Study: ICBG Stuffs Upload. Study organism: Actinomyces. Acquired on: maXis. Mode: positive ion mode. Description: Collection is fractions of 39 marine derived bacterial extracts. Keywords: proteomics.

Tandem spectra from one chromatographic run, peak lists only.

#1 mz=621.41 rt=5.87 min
m/e,relative abundance
137.06,14
166.92,11
201.12,13
216.62,17
230.15,12
276.66,20
302.82,15
333.16,13
344.63,15
354.20,13
367.53,12
369.84,13
371.25,14
409.16,21
416.77,12
427.78,13
492.78,10
525.11,10
585.37,12
608.62,14
619.62,10
621.42,100

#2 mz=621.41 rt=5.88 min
m/e,relative abundance
103.07,12
107.96,11
207.05,12
279.13,11
307.18,17
381.22,13
409.16,18
410.16,11
410.82,11
465.17,14
472.93,11
486.27,22
512.46,11
526.32,11
527.33,15
537.24,12
551.32,13
558.76,12
596.13,12
619.39,15
621.42,100
621.53,13

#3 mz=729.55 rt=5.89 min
m/e,relative abundance
101.05,32
110.93,34
124.08,38
138.10,35
159.07,38
187.11,55
201.12,100
201.15,35
265.94,32
306.26,40
340.12,38
379.35,32
401.23,54
465.24,32
468.82,31
533.77,35
565.68,39
577.35,43
584.68,44
691.47,35
726.59,32
729.53,43

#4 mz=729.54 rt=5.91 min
m/e,relative abundance
102.09,33
133.09,37
138.09,34
151.09,31
154.09,35
165.10,39
183.11,48
187.11,33
197.78,37
201.12,100
231.13,37
246.09,34
307.25,32
387.22,34
411.25,34
411.36,32
425.34,46
443.18,32
588.34,34
617.33,34
729.55,42
729.63,34

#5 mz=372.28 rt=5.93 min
m/e,relative abundance
47.22,32
83.17,32
85.98,32
86.37,31
95.09,31
100.04,31
102.09,100
108.82,34
109.11,44
112.04,29
120.76,34
121.09,37
138.10,59
154.08,50
165.10,36
183.11,31
184.10,32
201.12,67
202.12,68
289.14,32
294.87,31
308.88,34

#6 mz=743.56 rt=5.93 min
m/e,relative abundance
50.96,19
64.06,18
102.09,21
102.63,24
138.09,26
154.61,19
166.09,20
190.62,20
201.12,100
202.12,19
237.12,18
239.12,18
319.24,29
320.23,21
401.23,46
425.33,43
577.25,16
618.35,16
620.12,16
634.14,22
657.46,19
743.57,27

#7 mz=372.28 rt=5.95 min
m/e,relative abundance
55.20,13
65.80,15
74.94,14
100.05,14
102.09,26
109.10,28
111.12,13
117.07,13
154.08,46
166.09,17
168.06,13
170.98,18
183.10,13
199.07,15
201.12,17
210.14,14
268.26,100
269.27,16
305.19,15
320.25,13
326.30,16
354.88,22

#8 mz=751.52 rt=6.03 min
m/e,relative abundance
89.22,29
133.51,43
133.71,27
158.97,56
177.23,27
178.65,34
185.12,29
217.58,34
329.18,33
353.22,27
409.22,33
440.86,29
472.62,35
494.34,27
647.46,29
665.43,49
665.46,44
665.52,29
666.46,39
715.21,40
749.55,28
751.53,100

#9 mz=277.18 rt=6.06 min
m/e,relative abundance
54.72,25
55.85,39
130.03,31
134.94,34
165.90,37
168.46,24
168.84,28
168.92,41
176.93,32
178.92,30
180.95,23
194.93,41
198.93,100
198.96,29
214.91,32
216.94,27
234.95,51
235.95,27
236.95,23
252.96,31
253.04,33
266.94,39

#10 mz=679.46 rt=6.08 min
m/e,relative abundance
59.19,19
111.17,20
175.12,20
201.13,21
246.15,24
316.11,19
361.22,21
369.28,25
401.89,24
409.19,36
427.23,20
436.56,24
460.77,20
477.28,20
492.81,21
534.67,26
590.89,23
602.27,20
626.05,26
667.89,24
671.85,24
679.46,100

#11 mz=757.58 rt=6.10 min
m/e,relative abundance
94.54,28
133.09,23
138.03,25
147.10,25
154.08,28
165.10,24
168.10,27
195.11,25
201.12,100
202.13,23
285.13,23
319.23,67
352.92,24
361.10,29
461.27,28
515.95,24
553.27,29
576.47,32
638.88,25
751.11,23
754.98,38
757.59,24

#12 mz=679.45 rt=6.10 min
m/e,relative abundance
98.26,22
109.07,31
146.10,25
163.12,20
185.08,23
187.11,21
200.12,21
208.10,21
209.82,28
396.28,24
414.62,19
421.69,20
425.53,19
432.86,21
441.71,21
446.59,19
451.78,21
456.88,22
490.20,24
631.38,20
661.40,21
679.46,100
